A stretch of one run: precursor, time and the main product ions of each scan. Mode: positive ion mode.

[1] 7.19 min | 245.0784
98.9822:80 121.1021:61 123.0811:61 124.0897:59 125.0882:57 135.0829:80 155.0005:64 157.1378:63 183.1258:53 189.0321:53 190.1658:63 216.0615:57 227.1477:59 245.0784:999

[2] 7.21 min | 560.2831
131.9966:200 153.9953:197 177.0342:297 178.0019:400 184.0708:324 195.0261:188 210.1334:276 333.2645:303 485.2478:451 486.2552:327 487.2446:224 505.2365:509 542.3240:300 560.2852:999

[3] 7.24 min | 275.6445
105.0721:162 121.0994:162 131.0026:162 162.8999:251 168.1835:247 174.0277:198 184.0715:768 191.1814:154 198.0799:226 240.0985:999 251.1038:210 256.0123:388 269.0891:202 272.9863:158

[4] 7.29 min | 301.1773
121.1026:37 133.0638:23 143.0838:29 187.0446:23 207.1143:23 227.1142:27 241.2040:23 261.0785:64 279.0872:63 280.0998:31 284.2983:23 297.0981:105 299.2003:50 301.1780:999

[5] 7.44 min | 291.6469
86.0959:396 104.1080:367 118.9198:157 124.9996:419 136.9291:190 162.9460:325 180.9564:262 181.0234:120 184.0728:556 198.9655:208 233.1548:176 240.0985:999 249.1856:952 250.1911:155

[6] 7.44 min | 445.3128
79.0529:12 85.0282:12 117.0554:11 121.1031:15 184.0737:28 212.1510:10 240.0957:15 263.1143:9 292.1028:10 292.1578:34 341.2173:10 343.1915:27 368.2584:10 445.3140:999

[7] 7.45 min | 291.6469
86.0982:74 104.1066:247 118.9201:65 124.9996:219 136.9317:129 162.9458:147 180.9595:79 181.0266:126 184.0742:432 203.1112:66 233.1539:286 240.0995:528 249.1845:999 250.1864:193

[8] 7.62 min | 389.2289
85.0279:27 131.0851:30 136.9293:28 142.0689:29 143.0828:38 159.0800:46 192.0664:27 209.0763:32 249.1101:30 289.1481:28 387.1200:28 387.2065:37 387.3343:63 389.2294:999

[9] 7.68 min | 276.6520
83.0869:66 118.9233:58 150.0930:112 152.1063:93 184.0711:250 194.0856:119 195.0896:90 214.1043:66 224.1288:999 237.0762:65 240.1010:313 251.1512:55 262.1485:55 263.0540:68

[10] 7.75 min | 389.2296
97.1009:25 107.0891:29 111.0780:27 126.1045:26 184.0700:34 223.0589:40 232.0954:25 255.1193:30 259.1273:25 381.2180:33 387.1326:31 387.1880:30 387.3340:33 389.2291:999

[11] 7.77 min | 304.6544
86.0955:276 93.0691:125 104.1076:850 112.9888:131 118.9196:136 125.0006:249 131.0032:174 136.9306:310 162.9480:228 180.9565:279 184.0728:999 198.9673:191 210.9646:171 240.0988:480

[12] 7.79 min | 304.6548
104.1083:418 118.9213:418 124.9984:412 125.8821:243 130.0280:231 131.0821:429 184.0774:999 192.9551:215 198.9330:231 213.0440:260 218.0578:260 226.0165:271 231.9154:243 296.1522:220

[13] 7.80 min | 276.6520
112.9891:999 117.0774:398 118.9186:537 150.0429:537 162.9455:483 166.0614:817 184.0716:945 214.9415:537 237.1573:644 240.0661:483 256.0035:644 259.1478:655 267.8730:462 272.9992:526

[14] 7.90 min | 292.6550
81.0607:216 86.0942:408 104.1081:715 125.0003:380 136.9283:294 154.9403:374 162.9454:285 180.9537:223 184.0739:999 210.9646:207 231.1599:192 240.1004:946 241.1031:201 256.1398:213

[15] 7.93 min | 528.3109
79.0528:152 104.1062:258 146.9798:199 184.0715:832 185.0775:387 186.0781:159 198.0560:122 387.2916:878 388.2907:232 510.3049:278 511.2888:136 518.3236:131 525.3633:407 528.3129:999

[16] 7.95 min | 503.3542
104.1078:22 164.0100:17 184.0705:68 339.2889:36 340.2864:18 379.2799:21 391.0897:17 441.2383:28 459.2474:62 460.2575:20 474.6826:16 485.7764:17 501.3127:29 503.3548:999

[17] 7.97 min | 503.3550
104.1054:27 145.9944:25 184.0745:34 195.0020:37 339.2926:27 379.2763:26 441.2408:52 459.2466:122 460.2495:65 475.2163:27 476.7799:16 485.7812:15 501.3236:19 503.3559:999

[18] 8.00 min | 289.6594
83.0856:771 86.0973:495 95.0827:799 121.0979:580 124.9984:999 165.0238:904 180.9639:638 184.0757:676 196.9296:647 240.1020:799 256.0132:761 265.1538:609 274.0064:599 286.0240:685

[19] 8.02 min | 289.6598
104.1053:198 112.9903:190 124.9990:182 131.0011:295 163.0163:285 178.9156:254 180.9560:185 181.0256:180 184.0729:999 214.9391:234 237.9945:408 240.0987:637 256.0077:270 272.9892:193

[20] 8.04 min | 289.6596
81.0682:228 86.0978:325 104.1058:136 112.9881:196 124.9995:259 162.9488:182 184.0741:999 214.9426:234 237.9971:188 240.1011:780 241.1071:178 256.0147:225 257.0031:184 272.9879:199

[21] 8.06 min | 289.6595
81.0719:180 86.0965:355 104.1051:335 112.9911:230 118.9176:180 135.1152:197 136.9318:226 162.0218:166 181.0286:184 184.0717:526 196.9301:151 214.9617:177 240.1007:999 256.0234:261

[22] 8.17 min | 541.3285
86.0957:145 104.1068:999 105.1101:58 124.9983:51 146.9800:140 162.9502:43 184.0735:296 240.0965:67 281.1526:44 339.2891:153 485.2622:793 486.2725:227 504.3536:52 541.3282:440

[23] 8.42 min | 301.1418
81.0641:91 121.1050:80 133.9308:72 154.9424:82 175.1408:68 200.1339:82 200.2363:74 227.1211:70 249.0451:74 261.1455:89 265.1955:67 278.9875:67 297.1543:91 301.1432:999

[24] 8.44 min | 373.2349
123.0826:42 145.0635:55 167.0416:45 251.0061:48 312.0997:63 318.2704:45 331.3005:56 332.3030:59 336.7290:44 348.1579:48 371.1938:44 371.2489:85 371.2802:79 373.2358:999

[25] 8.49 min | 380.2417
113.1354:33 115.0771:27 133.0663:52 141.0514:28 151.1504:27 170.1880:33 197.0988:30 227.1511:37 240.1027:46 268.1216:33 277.2167:32 341.2487:42 378.2660:28 380.2433:999

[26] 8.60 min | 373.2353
113.0210:47 145.1021:64 167.0893:50 172.9578:56 173.0860:44 181.1018:47 219.1031:46 238.0330:50 244.1395:45 325.1303:46 354.2661:44 357.2371:45 371.2126:57 373.2348:999

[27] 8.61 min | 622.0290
125.0007:257 165.1005:113 184.0721:445 245.9349:119 251.1185:112 323.2525:97 379.2371:122 442.2655:97 455.9898:97 520.2742:101 558.7777:117 619.2856:121 620.3875:205 622.0291:999

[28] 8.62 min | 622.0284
184.0727:504 185.0754:94 191.1092:105 227.9261:112 232.9258:90 245.9353:165 274.9378:101 371.9787:94 429.3395:132 477.9780:168 540.0022:97 620.3416:134 620.3965:168 622.0334:999

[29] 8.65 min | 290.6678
95.0877:419 104.1058:999 110.1038:384 112.9910:892 118.9225:446 135.1153:437 157.0985:490 159.1151:508 162.9444:482 184.0749:731 235.1684:508 240.0990:384 258.0445:410 277.2162:357

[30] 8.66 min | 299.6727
104.1070:264 136.9331:191 145.0985:163 162.9473:262 167.0454:243 180.9553:130 182.9586:165 184.0740:331 199.9784:108 216.9774:108 228.9810:111 240.1014:184 291.1720:999 299.6704:589

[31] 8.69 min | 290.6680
79.0551:535 86.0950:999 98.9743:424 104.1049:535 109.1025:777 133.0999:373 135.1144:827 136.9295:454 147.1177:535 184.0632:605 214.9590:373 235.1691:494 242.1129:515 256.0045:696

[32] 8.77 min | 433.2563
86.0956:83 124.9958:94 163.1532:68 169.0797:52 173.1326:167 206.0599:59 236.0694:64 255.2073:71 307.1214:57 339.2878:69 401.2913:66 431.2998:69 431.3480:78 433.2574:999

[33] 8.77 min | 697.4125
86.0981:55 104.1045:55 125.0016:86 184.0728:723 230.9335:31 271.1111:33 278.2228:46 351.1555:33 373.2413:52 375.2521:43 564.2823:32 693.4897:74 694.4871:87 697.4137:999

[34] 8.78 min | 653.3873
165.0926:72 176.1107:28 184.0721:150 193.1182:22 238.0932:22 346.2704:25 351.1886:25 355.2261:28 415.9771:23 466.3006:25 649.4510:69 650.4462:110 651.4446:62 653.3862:999

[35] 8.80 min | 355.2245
81.0695:27 123.1175:32 145.0985:23 151.1483:25 199.1101:19 243.2113:43 265.2782:30 266.1771:24 317.2443:35 318.2588:18 331.3108:23 353.2139:29 353.2799:25 355.2246:999

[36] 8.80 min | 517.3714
125.0012:53 167.1201:21 184.0739:199 344.6718:24 384.1650:20 404.2099:20 451.2828:20 495.3144:20 498.3679:25 501.3283:24 507.4946:27 515.2613:30 515.3629:22 517.3724:999

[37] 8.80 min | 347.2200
111.0460:54 123.0447:52 137.1333:52 139.0406:43 157.1026:50 173.1305:73 179.1426:133 191.1825:43 287.0534:44 301.1733:44 304.6729:40 315.1447:52 345.2012:68 347.2206:999

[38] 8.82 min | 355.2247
125.0585:36 142.0860:37 167.1093:38 184.0772:58 211.1197:37 241.1945:35 263.1882:35 277.2197:60 285.2243:51 291.1476:38 317.2430:48 353.2049:37 353.2658:69 355.2236:999

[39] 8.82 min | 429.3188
81.0680:22 85.0278:25 105.0688:22 121.1004:25 166.0965:24 173.1348:27 222.9824:22 279.2392:26 339.2176:29 363.3273:23 411.3249:27 427.2161:30 427.3618:29 429.3197:999

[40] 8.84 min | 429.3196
121.1029:42 131.0850:40 141.0442:27 191.9360:32 215.0383:26 253.2186:30 312.1297:34 355.2183:35 384.3336:33 389.7960:36 411.3254:39 427.2268:36 427.3202:30 429.3184:999

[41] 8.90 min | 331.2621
81.0692:448 86.1068:401 91.0543:607 95.0850:999 149.0903:467 161.1324:765 175.1472:523 183.1191:448 193.1928:495 221.1343:598 245.1139:513 291.1672:476 298.1459:429 329.2484:728

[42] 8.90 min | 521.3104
86.0964:35 104.1077:336 105.1079:22 124.9987:48 184.0730:999 184.9851:14 186.0744:15 240.0952:18 258.1092:49 337.1962:14 341.3036:25 506.3649:32 519.3148:15 521.3054:365

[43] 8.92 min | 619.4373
95.0491:22 184.0717:38 391.2544:25 430.3627:20 445.2375:23 478.1988:20 480.2180:20 503.4123:24 513.3210:21 539.9879:20 558.0086:31 572.9973:22 599.2640:20 619.4389:999

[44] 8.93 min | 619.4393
184.0731:53 247.9292:21 269.9377:19 300.1312:22 307.1100:28 362.1163:19 411.2516:22 413.8297:20 473.8936:23 527.8597:28 540.0082:37 585.3345:21 606.6536:19 619.4413:999

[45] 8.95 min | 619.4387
177.0924:24 184.0725:209 227.9281:26 247.9259:51 351.9567:21 393.9728:23 415.9708:33 455.9792:22 476.1848:21 477.9914:24 561.3861:21 599.2565:30 617.4741:45 619.4396:999

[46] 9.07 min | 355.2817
86.0952:31 107.0870:30 135.1149:36 147.1185:44 149.0990:30 170.1047:27 182.1189:70 184.0766:55 256.2575:29 300.7779:29 319.2551:46 334.8469:29 353.1946:68 355.2820:999

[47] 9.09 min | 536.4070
83.0842:28 86.0971:25 104.1073:592 105.1093:78 124.9992:101 147.1160:20 184.0740:473 185.0776:17 282.2772:17 479.3586:20 499.3883:18 534.3544:22 534.3898:42 536.4103:999

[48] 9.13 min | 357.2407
136.1092:39 181.1019:35 182.1148:30 183.1235:58 201.1391:26 207.0958:26 223.0339:48 242.1414:50 264.2137:27 267.1220:26 298.2760:28 327.7415:33 355.2809:999 357.2427:756

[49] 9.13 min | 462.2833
81.0692:94 116.0568:81 119.0831:78 121.0995:81 145.0994:64 159.1153:67 161.1339:75 181.1237:68 208.1352:221 327.2307:83 387.3259:69 429.3323:76 459.3145:87 462.2812:999

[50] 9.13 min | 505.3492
104.1084:108 125.0008:93 137.1087:48 139.0789:58 161.1030:45 184.0705:181 245.1488:216 246.1653:53 283.1888:499 284.1935:139 389.7674:73 489.3458:46 503.3376:139 505.3504:999

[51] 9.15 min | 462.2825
95.0864:79 150.1284:68 153.1356:75 163.1503:69 181.1234:119 207.0631:113 208.1330:116 283.1814:68 402.2571:85 409.3099:68 427.3186:132 445.3235:87 459.3119:132 462.2843:999

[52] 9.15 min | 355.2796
81.0711:30 134.0952:29 136.1115:144 137.0917:68 154.1210:37 155.1059:61 164.1096:118 182.1173:268 200.1289:298 201.1293:25 293.2513:68 294.2534:30 312.2537:60 355.2825:999

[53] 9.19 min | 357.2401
135.1201:21 137.1169:22 146.0944:17 182.1184:29 184.1266:21 200.1257:33 267.2197:17 285.2198:20 298.2515:25 317.2470:38 327.2557:18 355.2188:18 355.2827:636 357.2405:999

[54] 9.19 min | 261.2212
81.0685:86 93.0715:92 108.0889:86 114.1007:114 115.0596:108 121.1002:209 132.0911:90 135.1179:229 146.1079:103 163.1508:125 173.1288:145 201.1699:117 243.2076:345 261.2228:999

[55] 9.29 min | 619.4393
184.0730:73 300.1424:23 309.7257:20 311.9450:16 331.9476:17 333.2394:25 349.1409:17 351.9593:21 402.1718:19 437.2431:32 478.3902:16 558.0134:29 616.9382:17 619.4389:999

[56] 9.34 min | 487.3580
99.0434:8 131.0840:12 153.0975:8 235.1686:8 246.1465:15 300.2673:10 363.2568:9 449.3596:13 455.3550:9 467.3862:14 471.3486:16 473.3663:9 485.3229:57 487.3593:999

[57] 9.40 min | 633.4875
119.0843:136 121.1011:148 141.0689:184 169.0979:142 184.0752:190 185.0962:157 214.1555:142 223.1116:140 260.1627:224 317.2410:270 339.2512:146 569.4407:147 631.4565:138 633.4882:999

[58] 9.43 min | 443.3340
133.1020:70 179.0812:66 285.2238:80 297.1047:66 342.1115:277 359.1329:175 374.1128:107 376.0984:76 377.3354:185 378.3337:71 418.1859:96 419.1848:115 441.2034:140 443.3371:999

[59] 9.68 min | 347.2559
100.9583:64 107.0891:64 117.0700:55 119.0684:54 137.0590:49 147.1196:69 184.0732:52 207.1408:51 233.2190:52 261.1619:52 265.2096:57 286.2789:51 307.8722:63 347.2592:999

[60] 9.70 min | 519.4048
86.0971:189 139.1080:194 147.1173:156 159.1177:169 175.1461:171 184.0717:999 189.1273:160 371.2993:164 465.3766:153 483.3889:209 501.3983:367 517.3430:167 517.3839:149 519.4077:169

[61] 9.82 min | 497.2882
135.1190:28 147.1136:23 184.0726:99 189.1633:23 279.2377:19 441.3815:27 461.4070:21 462.3577:21 477.3995:23 494.3459:40 494.3765:31 495.2972:129 495.3550:23 497.2882:999

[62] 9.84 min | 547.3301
184.0735:62 263.0475:453 319.1099:390 375.1723:735 376.1734:160 431.2342:334 432.2407:114 433.2412:41 487.2972:875 488.2961:313 489.3115:43 509.2859:76 510.2767:48 545.4021:999

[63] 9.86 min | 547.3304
184.0795:36 263.0459:236 264.0501:57 319.1085:224 320.1118:43 375.1713:469 376.1747:112 377.1750:47 431.2333:152 432.2356:74 487.2978:470 488.3008:159 509.2817:63 545.4022:999

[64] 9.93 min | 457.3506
85.0269:52 95.0866:21 131.0847:20 144.0993:24 197.0814:21 231.2195:19 279.2303:21 315.1826:17 391.3542:56 392.3661:32 399.3724:22 403.3603:25 455.3070:36 457.3512:999

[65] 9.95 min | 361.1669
140.9830:293 167.0013:529 170.9940:351 172.9854:267 184.9865:383 185.0116:691 191.0011:424 223.0264:337 225.0358:395 229.0377:357 265.0724:317 266.0734:282 291.0903:337 361.1678:999

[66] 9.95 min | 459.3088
85.0275:20 125.0943:21 139.1155:19 167.0889:19 169.1005:22 181.0845:31 327.2415:24 343.2670:18 350.2641:22 377.3538:20 456.4072:103 457.3511:348 457.4274:39 459.3087:999

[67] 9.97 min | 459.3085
85.0274:46 95.0870:35 181.0819:33 184.0725:29 205.0835:26 209.1119:30 293.2150:23 400.1714:23 403.3603:19 456.4032:76 457.2965:40 457.3487:151 457.4090:46 459.3100:999

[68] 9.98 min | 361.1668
140.9834:465 153.0188:263 179.0075:283 185.0130:246 193.0124:316 197.0112:373 203.0268:318 211.0266:298 225.0429:358 229.0384:718 263.0593:326 359.1629:246 359.2462:249 361.1682:999

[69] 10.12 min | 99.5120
76.9379:55 79.0002:142 83.9959:119 88.0044:285 89.0012:66 94.0307:72 97.0093:999 98.0060:185

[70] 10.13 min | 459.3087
81.0684:39 97.1025:33 183.0968:36 199.1507:49 213.0419:34 239.1586:39 264.2458:40 301.2085:34 337.2045:34 402.3492:35 442.3780:40 457.3280:85 457.3661:43 459.3092:999

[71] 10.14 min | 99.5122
78.9985:72 79.9999:86 80.9318:66 88.0048:999 97.0093:599 98.0035:150

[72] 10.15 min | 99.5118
88.0038:507 88.0739:71 89.0034:71 92.9473:75 97.0097:999 98.0067:250

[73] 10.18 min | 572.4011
81.0313:773 99.0778:299 117.0910:875 175.1303:703 186.1240:999 233.1752:334 273.1845:288 331.2098:350 389.2521:716 447.2935:754 505.3294:253 557.3884:337 561.3588:299 563.3809:318

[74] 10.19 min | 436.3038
119.0838:41 139.1138:30 184.0709:64 210.9965:30 212.0492:43 219.1381:24 291.2370:25 293.1654:34 324.1795:139 325.1803:31 389.3423:84 390.3521:34 434.3189:44 436.3042:999

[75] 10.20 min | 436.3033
182.0228:20 183.1033:26 184.0776:21 324.1414:31 324.1820:62 325.1805:59 359.3259:20 377.2658:21 380.3049:29 385.3103:39 388.3268:20 389.3413:136 392.3634:22 436.3048:999

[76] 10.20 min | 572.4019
95.0860:267 99.0796:362 117.0895:412 157.1031:373 175.1338:534 186.1228:999 233.1757:513 248.1279:279 279.2328:602 280.2329:249 389.2518:640 391.2070:314 447.2910:878 563.3782:782

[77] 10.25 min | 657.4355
149.0598:193 163.1122:671 184.0715:392 219.1745:376 259.1696:609 267.1237:999 323.1852:943 324.1903:185 415.1756:230 433.1866:228 471.2396:240 489.2489:372 527.2993:325 545.3070:252

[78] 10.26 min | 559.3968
108.0860:61 117.0928:49 161.0971:30 161.1341:37 184.0740:35 223.1660:35 225.1831:28 233.1758:40 297.2397:28 437.2616:29 557.3319:35 557.3801:107 557.4631:61 559.3965:999

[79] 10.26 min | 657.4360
163.1111:519 184.0722:463 219.1721:251 259.1714:777 267.1214:868 323.1851:999 324.1900:307 415.1747:268 433.1866:447 471.2400:262 489.2474:844 490.2499:234 527.2990:451 545.3086:452

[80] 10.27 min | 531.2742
119.0848:999 120.0871:67 133.0681:57 165.0908:92 184.0746:94 187.1070:48 251.0486:62 263.1264:71 299.2573:64 339.2470:120 363.1740:51 397.2007:72 529.3968:55 531.2749:93

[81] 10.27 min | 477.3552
119.0870:83 164.1517:73 184.0707:77 217.1946:63 251.0464:133 277.2164:195 307.1125:96 363.1702:238 415.3543:64 419.2374:129 441.3687:55 444.3595:65 475.3095:101 477.3588:999

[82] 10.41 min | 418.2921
107.0844:61 119.0841:43 121.0657:75 147.1152:63 163.1124:74 177.1568:44 184.0744:90 215.1752:44 306.1636:47 385.3180:47 399.3250:94 403.3242:142 404.3244:44 418.2939:999

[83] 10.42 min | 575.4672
93.0693:138 121.1007:140 159.1163:154 184.0740:271 213.0780:144 246.0859:159 277.2117:140 279.2312:140 461.3712:275 462.3704:184 555.4372:152 559.4754:146 573.4138:226 575.4659:999

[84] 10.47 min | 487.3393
209.1150:91 237.1481:105 239.1614:680 245.1516:979 246.1554:138 247.1681:230 263.1625:759 265.1762:553 273.1823:418 301.2084:95 321.2398:114 485.3105:85 485.3563:202 487.3385:999

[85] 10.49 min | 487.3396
211.1319:150 237.1444:135 239.1620:483 245.1528:541 246.1570:168 247.1661:95 263.1613:451 265.1742:269 273.1828:257 301.2149:74 321.2399:88 485.3236:156 485.3655:193 487.3396:999

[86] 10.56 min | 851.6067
124.9982:30 184.0734:321 185.0764:23 239.0606:10 491.3796:16 561.4167:14 596.3588:10 597.3362:11 808.0065:35 848.4796:13 848.6625:12 849.4829:13 850.0495:13 851.6052:999

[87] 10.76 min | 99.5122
78.9987:88 83.9954:204 88.0039:999 89.0011:190 93.0008:70 97.0101:658 98.0061:146

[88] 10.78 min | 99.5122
78.9989:182 79.9962:45 88.0032:789 89.0013:387 94.9993:57 97.0105:999 97.9784:54 98.0018:274

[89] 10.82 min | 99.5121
78.9994:376 84.9939:68 88.0040:999 88.0411:25 89.0023:310 93.0022:54 97.0096:901 98.0062:235

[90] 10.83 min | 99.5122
78.9979:250 88.0042:950 89.0032:239 97.0098:999 97.0317:60 98.0069:275

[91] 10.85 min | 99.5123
78.9976:248 79.9959:119 81.0684:43 83.9968:64 88.0042:702 89.0016:116 96.9165:43 97.0087:999 98.0046:193

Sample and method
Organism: Homo sapiens
Acquired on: maXis 4G
Study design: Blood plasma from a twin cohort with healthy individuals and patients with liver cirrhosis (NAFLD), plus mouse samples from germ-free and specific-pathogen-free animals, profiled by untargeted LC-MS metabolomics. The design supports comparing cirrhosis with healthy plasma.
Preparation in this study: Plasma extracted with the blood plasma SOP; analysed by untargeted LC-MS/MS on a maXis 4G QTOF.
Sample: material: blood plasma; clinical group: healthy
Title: Nobel twin study blood plasma
